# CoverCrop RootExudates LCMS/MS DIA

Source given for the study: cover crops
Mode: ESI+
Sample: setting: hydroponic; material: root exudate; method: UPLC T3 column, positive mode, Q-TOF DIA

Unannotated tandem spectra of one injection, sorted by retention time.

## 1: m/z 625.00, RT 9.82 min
        MZ norm. int.
---------------------
   515.263        100
   500.297         56
   623.304         46
   478.282         41
   522.308         40
   427.210         30
   411.095         28
   516.266         28
   500.798         27
   581.348         27
   371.164         24
   522.811         20
   478.785         19
   601.300         17

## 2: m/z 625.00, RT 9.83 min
        MZ norm. int.
---------------------
   515.263        100
   411.095         32
   623.304         32
   522.309         32
   500.296         29
   516.266         27
   427.210         23
   371.164         19
   544.321         16
   522.811         15
   172.170         15
   478.282         15
   500.797         14
   601.300         13

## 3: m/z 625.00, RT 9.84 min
        MZ norm. int.
---------------------
   515.263        100
   172.171         40
   411.095         38
   516.266         27
   623.305         24
   427.210         22
   522.307         21
   544.323         19
   371.163         19
   500.295         15
   254.249         14
   412.096         13
   601.301         11
   279.094         10

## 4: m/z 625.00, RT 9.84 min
        MZ norm. int.
---------------------
   515.263        100
   172.171         90
   411.095         47
   254.249         29
   516.266         26
   427.211         24
   371.164         21
   623.305         19
   544.322         17
   412.095         16
   522.270         15
   469.352         14
   279.095         14
   566.334         13

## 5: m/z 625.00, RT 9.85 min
        MZ norm. int.
---------------------
   172.170        100
   515.262         57
   254.249         35
   411.095         33
   469.353         24
   427.211         17
   371.164         17
   516.266         15
   623.305         13
   522.269         13
   173.173         12
   412.095         11
   497.273         10
   201.047          9

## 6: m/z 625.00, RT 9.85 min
        MZ norm. int.
---------------------
   172.170        100
   515.263         38
   254.249         34
   469.353         31
   411.095         26
   371.163         14
   427.211         13
   173.174         11
   539.294         11
   623.305         11
   522.268         10
   516.267         10
   497.273          9
   470.356          9

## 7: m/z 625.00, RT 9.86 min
        MZ norm. int.
---------------------
   172.170        100
   469.353         42
   515.263         38
   254.249         34
   411.095         24
   539.296         16
   371.163         16
   427.210         13
   623.305         13
   470.357         11
   509.384         11
   173.173         10
   279.094         10
   497.274         10

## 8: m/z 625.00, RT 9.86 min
        MZ norm. int.
---------------------
   172.170        100
   469.353         57
   515.263         55
   254.249         33
   539.297         30
   411.095         27
   371.164         25
   623.306         22
   201.048         17
   427.209         16
   279.095         16
   509.384         16
   505.315         15
   497.274         14

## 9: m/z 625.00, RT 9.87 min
        MZ norm. int.
---------------------
   172.170        100
   515.262         99
   469.352         77
   371.163         55
   539.295         52
   623.304         43
   254.249         38
   411.094         36
   538.426         35
   201.047         30
   279.094         28
   427.209         28
   505.313         27
   516.266         26

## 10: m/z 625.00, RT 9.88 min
        MZ norm. int.
---------------------
   515.263        100
   538.425         71
   371.164         68
   172.170         50
   469.351         48
   623.305         42
   539.295         42
   279.095         38
   201.047         35
   516.441         32
   475.304         30
   365.148         29
   427.210         28
   429.282         28

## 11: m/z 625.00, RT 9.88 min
        MZ norm. int.
---------------------
   538.426        100
   515.262         86
   371.164         79
   516.442         79
   429.283         48
   498.432         48
   623.306         40
   279.095         38
   365.146         35
   201.047         33
   539.429         32
   469.347         31
   513.246         31
   355.246         31

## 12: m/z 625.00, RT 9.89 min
        MZ norm. int.
---------------------
   516.442        100
   371.163         86
   538.427         84
   515.262         69
   498.432         61
   429.282         59
   365.147         42
   279.095         42
   513.247         40
   201.047         34
   623.307         33
   517.445         33
   278.248         32
   290.249         32

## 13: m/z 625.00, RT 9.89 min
        MZ norm. int.
---------------------
   371.163        100
   516.442         97
   538.426         64
   429.284         60
   498.431         60
   515.261         49
   513.247         47
   279.094         43
   365.146         43
   201.047         40
   497.274         37
   319.222         36
   517.445         33
   290.250         32

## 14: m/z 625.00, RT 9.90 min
        MZ norm. int.
---------------------
   371.164        100
   516.442         67
   279.095         45
   513.248         44
   497.274         43
   365.146         43
   456.253         40
   429.283         38
   319.222         38
   201.048         38
   498.431         37
   278.249         34
   356.257         34
   515.262         33

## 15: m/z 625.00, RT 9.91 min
        MZ norm. int.
---------------------
   371.163        100
   356.257         58
   456.252         57
   279.095         51
   478.263         50
   201.047         47
   319.222         43
   434.241         43
   365.147         42
   278.249         41
   551.286         40
   497.273         40
   513.247         38
   516.442         36

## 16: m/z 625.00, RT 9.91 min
        MZ norm. int.
---------------------
   371.164        100
   478.263         78
   456.252         73
   356.256         72
   279.093         50
   319.222         48
   551.285         48
   399.273         46
   500.279         46
   201.047         45
   365.146         42
   327.251         41
   278.248         40
   290.248         36

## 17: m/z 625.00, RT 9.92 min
        MZ norm. int.
---------------------
   478.264        100
   371.163         94
   399.273         74
   456.252         74
   500.278         71
   356.256         65
   551.285         63
   327.251         58
   319.222         51
   279.094         51
   201.047         49
   228.233         49
   478.767         48
   522.292         43

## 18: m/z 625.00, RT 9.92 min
        MZ norm. int.
---------------------
   478.264        100
   500.278         98
   371.164         81
   399.273         78
   324.327         66
   522.290         66
   228.233         65
   327.251         63
   551.284         56
   456.252         50
   279.094         49
   319.222         48
   500.780         46
   478.767         42

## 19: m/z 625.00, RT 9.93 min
        MZ norm. int.
---------------------
   500.278        100
   324.326         92
   522.291         86
   478.265         79
   228.233         75
   399.272         72
   371.163         63
   327.251         58
   500.780         51
   544.304         50
   551.285         46
   319.222         44
   522.794         44
   589.317         41

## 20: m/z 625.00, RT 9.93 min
        MZ norm. int.
---------------------
   324.327        100
   522.290         87
   500.278         77
   544.304         63
   228.233         62
   371.164         62
   327.251         53
   478.266         52
   522.793         47
   399.272         46
   319.222         44
   500.779         39
   551.283         39
   589.318         37

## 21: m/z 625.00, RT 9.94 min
        MZ norm. int.
---------------------
   324.327        100
   522.291         97
   544.304         84
   371.163         73
   500.278         68
   566.317         55
   228.233         52
   544.806         50
   319.223         50
   327.252         49
   522.793         46
   551.284         45
   589.318         38
   201.048         37

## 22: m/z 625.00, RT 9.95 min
        MZ norm. int.
---------------------
   371.163        100
   544.306         98
   324.326         92
   522.290         91
   566.317         74
   551.284         62
   319.224         61
   105.071         56
   588.331         52
   544.806         50
   279.094         50
   443.299         50
   327.251         47
   566.820         46

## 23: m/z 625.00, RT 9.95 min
        MZ norm. int.
---------------------
   371.164        100
   443.299         69
   105.070         52
   544.304         52
   566.318         51
   319.224         50
   526.283         47
   551.285         46
   548.297         42
   522.290         41
   324.326         41
   365.146         40
   279.095         39
   588.331         37

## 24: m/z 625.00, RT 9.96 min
        MZ norm. int.
---------------------
   371.164        100
   443.298         63
   548.296         45
   105.070         43
   365.146         39
   526.283         38
   570.308         34
   319.224         32
   551.285         31
   566.315         26
   548.797         25
   504.269         25
   588.331         24
   592.323         23

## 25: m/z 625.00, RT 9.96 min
        MZ norm. int.
---------------------
   371.164        100
   443.298         44
   365.147         38
   105.070         34
   570.308         32
   548.297         32
   592.322         26
   526.283         26
   614.336         20
   424.146         20
   319.223         20
   279.095         19
   570.811         19
   548.797         19

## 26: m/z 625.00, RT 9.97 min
        MZ norm. int.
---------------------
   371.164        100
   365.147         40
   105.070         32
   324.327         30
   570.310         28
   443.299         27
   592.323         27
   371.276         22
   424.146         21
   548.296         21
   614.336         20
   372.167         18
   406.174         18
   339.159         17

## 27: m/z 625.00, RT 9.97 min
        MZ norm. int.
---------------------
   371.164        100
   324.327         67
   365.146         42
   105.071         28
   371.276         26
   424.147         26
   339.159         22
   487.325         21
   527.265         21
   614.334         20
   592.322         20
   389.231         20
   406.173         19
   540.442         18

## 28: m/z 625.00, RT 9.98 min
        MZ norm. int.
---------------------
   324.327        100
   371.163         85
   365.146         36
   540.442         29
   487.325         26
   371.277         26
   527.263         24
   105.071         23
   325.330         21
   339.159         21
   424.146         21
   529.365         20
   507.384         19
   389.231         19

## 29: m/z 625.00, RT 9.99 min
        MZ norm. int.
---------------------
   324.327        100
   371.164         58
   365.147         27
   540.442         26
   487.325         22
   325.330         22
   527.264         21
   529.365         20
   507.384         19
   105.071         18
   371.276         15
   424.146         15
   389.231         14
   339.159         14

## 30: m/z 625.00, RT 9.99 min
        MZ norm. int.
---------------------
   324.327        100
   371.164         60
   365.147         26
   105.070         23
   540.442         23
   325.330         22
   487.325         21
   527.266         20
   529.366         20
   507.384         20
   389.231         16
   531.353         16
   424.147         15
   526.283         14

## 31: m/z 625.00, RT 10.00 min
        MZ norm. int.
---------------------
   324.327        100
   371.164         79
   105.071         45
   365.147         35
   531.352         33
   526.284         30
   548.297         29
   527.270         26
   504.271         25
   570.310         24
   389.231         23
   325.330         22
   529.365         22
   507.384         21

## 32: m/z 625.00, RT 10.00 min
        MZ norm. int.
---------------------
   371.164        100
   105.071         73
   324.327         68
   548.296         56
   526.283         52
   531.352         50
   570.310         48
   365.146         45
   592.323         39
   504.270         34
   548.798         32
   570.810         30
   526.784         29
   389.231         28

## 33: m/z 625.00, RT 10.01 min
        MZ norm. int.
---------------------
   371.164        100
   105.071         80
   570.309         65
   548.296         64
   592.323         55
   526.283         52
   531.352         48
   365.146         44
   614.335         43
   548.798         40
   570.811         40
   592.824         35
   324.327         32
   415.304         31

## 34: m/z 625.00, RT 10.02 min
        MZ norm. int.
---------------------
   371.163        100
   105.070         81
   592.323         71
   570.309         71
   548.296         61
   614.336         61
   575.377         48
   570.811         46
   592.824         45
   365.146         42
   526.283         42
   614.837         38
   415.304         36
   548.797         36

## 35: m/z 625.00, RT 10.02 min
        MZ norm. int.
---------------------
   371.163        100
   105.071         87
   592.323         78
   614.335         71
   570.309         70
   575.378         63
   548.295         50
   592.824         49
   614.837         47
   365.146         43
   570.811         42
   415.304         35
   433.257         35
   548.797         30

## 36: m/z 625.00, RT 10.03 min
        MZ norm. int.
---------------------
   371.163        100
   105.070         66
   614.335         63
   575.378         60
   592.322         58
   619.404         52
   570.309         47
   433.256         46
   365.147         45
   614.837         43
   592.824         40
   548.296         30
   570.810         30
   227.201         29

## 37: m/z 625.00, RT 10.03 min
        MZ norm. int.
---------------------
   371.163        100
   483.369         81
   619.403         71
   433.257         56
   614.335         48
   105.070         48
   575.377         44
   365.146         42
   592.322         41
   227.201         33
   614.836         31
   570.309         26
   484.372         25
   592.825         25

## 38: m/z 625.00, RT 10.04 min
        MZ norm. int.
---------------------
   483.369        100
   371.163         43
   619.403         37
   433.257         35
   484.372         29
   365.146         19
   455.373         18
   227.201         17
   105.070         15
   614.334         14
   477.284         12
   459.329         12
   575.376         12
   620.407         12

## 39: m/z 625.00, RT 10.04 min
        MZ norm. int.
---------------------
   483.369        100
   484.373         30
   433.257         23
   371.163         22
   619.403         15
   455.374         13
   365.146         10
   227.201          9
   459.329          8
   477.284          7
   603.328          6
   171.103          6
   505.350          5
   434.260          5

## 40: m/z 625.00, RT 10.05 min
        MZ norm. int.
---------------------
   483.369        100
   484.373         30
   433.257         19
   371.164         16
   455.374          9
   619.402          8
   365.147          7
   227.201          7
   477.283          6
   603.327          6
   171.102          6
   505.350          5
   485.375          5
   459.329          5

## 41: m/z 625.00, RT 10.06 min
        MZ norm. int.
---------------------
   483.369        100
   484.372         29
   433.256         20
   371.163         16
   477.283         10
   365.146          8
   227.201          7
   455.373          7
   603.327          6
   171.102          5
   505.351          5
   551.284          5
   434.260          5
   227.129          5

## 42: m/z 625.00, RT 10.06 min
        MZ norm. int.
---------------------
   483.368        100
   484.372         29
   433.257         27
   371.163         23
   477.282         17
   365.146         11
   227.201          9
   527.262          8
   551.283          8
   434.260          6
   603.327          6
   505.351          6
   615.315          6
   171.102          5

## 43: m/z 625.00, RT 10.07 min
        MZ norm. int.
---------------------
   483.368        100
   371.163         44
   477.283         42
   433.257         40
   484.372         28
   527.262         26
   365.146         18
   551.283         13
   227.201         13
   478.287         10
   615.314         10
   443.209          9
   434.260          9
   521.309          9

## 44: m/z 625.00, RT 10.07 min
        MZ norm. int.
---------------------
   477.283        100
   483.368        100
   371.163         92
   527.263         73
   433.257         60
   365.146         41
   484.372         29
   551.283         25
   478.287         24
   443.209         24
   227.201         23
   615.315         22
   528.266         21
   521.309         20

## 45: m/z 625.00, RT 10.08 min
        MZ norm. int.
---------------------
   477.283        100
   371.164         83
   527.263         79
   483.369         39
   433.257         39
   365.147         35
   478.287         26
   443.210         26
   528.266         23
   551.284         20
   521.310         20
   615.316         18
   227.202         15
   341.267         15

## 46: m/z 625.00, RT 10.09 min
        MZ norm. int.
---------------------
   477.283        100
   527.263         79
   371.164         71
   365.147         32
   478.286         24
   443.208         24
   433.257         23
   521.309         22
   528.266         22
   615.315         17
   483.369         16
   551.284         15
   341.268         14
   372.167         13

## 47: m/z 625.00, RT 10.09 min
        MZ norm. int.
---------------------
   477.283        100
   527.262         78
   371.164         64
   365.147         28
   521.310         26
   478.286         25
   443.209         24
   528.267         23
   433.257         16
   615.315         14
   551.284         13
   341.267         13
   372.167         12
   424.145         11

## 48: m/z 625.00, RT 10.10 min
        MZ norm. int.
---------------------
   527.263        100
   477.283        100
   371.164         61
   521.310         37
   365.147         28
   528.267         28
   478.287         25
   443.208         23
   551.283         14
   615.315         13
   341.267         13
   433.257         13
   372.167         11
   419.277         10

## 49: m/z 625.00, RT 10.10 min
        MZ norm. int.
---------------------
   527.263        100
   477.283         76
   371.164         50
   521.310         38
   528.266         28
   365.147         24
   478.286         19
   443.209         17
   551.285         13
   522.313         10
   615.315         10
   463.304          9
   372.167          9
   341.267          9

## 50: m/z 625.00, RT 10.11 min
        MZ norm. int.
---------------------
   527.263        100
   477.283         54
   371.164         45
   521.310         41
   528.267         29
   365.147         21
   478.287         14
   443.210         13
   551.284         12
   522.313         12
   419.277          9
   565.336          9
   463.304          8
   372.167          8

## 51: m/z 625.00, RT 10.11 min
        MZ norm. int.
---------------------
   527.262        100
   521.309         48
   371.164         44
   477.283         40
   528.266         29
   365.147         21
   522.313         14
   443.210         11
   551.284         11
   419.277         11
   565.335         11
   478.287         10
   463.303          9
   372.166          8

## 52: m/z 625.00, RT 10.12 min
        MZ norm. int.
---------------------
   527.262        100
   521.309         56
   371.164         47
   477.283         30
   528.266         29
   365.147         22
   522.313         16
   565.335         15
   419.277         13
   551.284         11
   463.304         10
   372.168          9
   441.227          9
   615.315          8

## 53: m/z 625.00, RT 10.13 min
        MZ norm. int.
---------------------
   527.263        100
   521.309         63
   371.164         52
   528.266         29
   477.284         25
   365.147         24
   565.336         23
   419.277         17
   522.313         17
   463.304         12
   375.251         11
   551.284         10
   372.167         10
   615.316          9

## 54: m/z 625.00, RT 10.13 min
        MZ norm. int.
---------------------
   527.262        100
   521.309         67
   371.164         58
   565.336         32
   528.266         28
   365.146         27
   477.283         21
   419.278         21
   522.313         20
   375.251         17
   463.303         13
   372.167         10
   507.330         10
   615.315         10

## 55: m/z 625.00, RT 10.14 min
        MZ norm. int.
---------------------
   527.262        100
   521.309         67
   371.163         65
   565.335         44
   365.146         29
   528.266         29
   375.251         25
   419.277         25
   522.312         18
   477.283         18
   463.303         15
   566.338         13
   507.329         12
   372.166         11

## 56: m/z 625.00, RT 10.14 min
        MZ norm. int.
---------------------
   527.262        100
   371.163         66
   521.309         56
   565.335         49
   375.251         32
   365.146         30
   528.266         29
   419.277         27
   463.303         19
   609.361         16
   522.313         16
   507.329         15
   477.283         14
   566.338         14

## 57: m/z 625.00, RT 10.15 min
        MZ norm. int.
---------------------
   527.263        100
   371.164         67
   565.336         56
   521.310         42
   375.251         39
   365.147         31
   528.266         28
   419.277         28
   463.304         25
   609.361         22
   566.339         18
   507.330         17
   477.283         13
   372.167         12

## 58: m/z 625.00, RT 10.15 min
        MZ norm. int.
---------------------
   527.262        100
   371.163         62
   565.335         54
   375.251         42
   521.309         31
   419.278         30
   463.304         29
   528.266         29
   365.146         27
   609.361         26
   566.338         17
   507.330         16
   372.167         12
   242.249         12

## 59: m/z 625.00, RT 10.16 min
        MZ norm. int.
---------------------
   527.262        100
   371.163         61
   565.335         53
   375.251         45
   419.277         40
   463.304         35
   609.361         32
   528.265         28
   365.146         27
   521.308         24
   507.330         18
   566.338         17
   242.249         15
   551.355         14

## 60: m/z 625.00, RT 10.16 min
        MZ norm. int.
---------------------
   527.263        100
   371.163         62
   419.278         61
   375.251         49
   565.335         48
   463.304         41
   609.361         40
   365.147         28
   528.265         27
   507.330         23
   521.309         20
   242.248         17
   551.356         16
   615.315         15
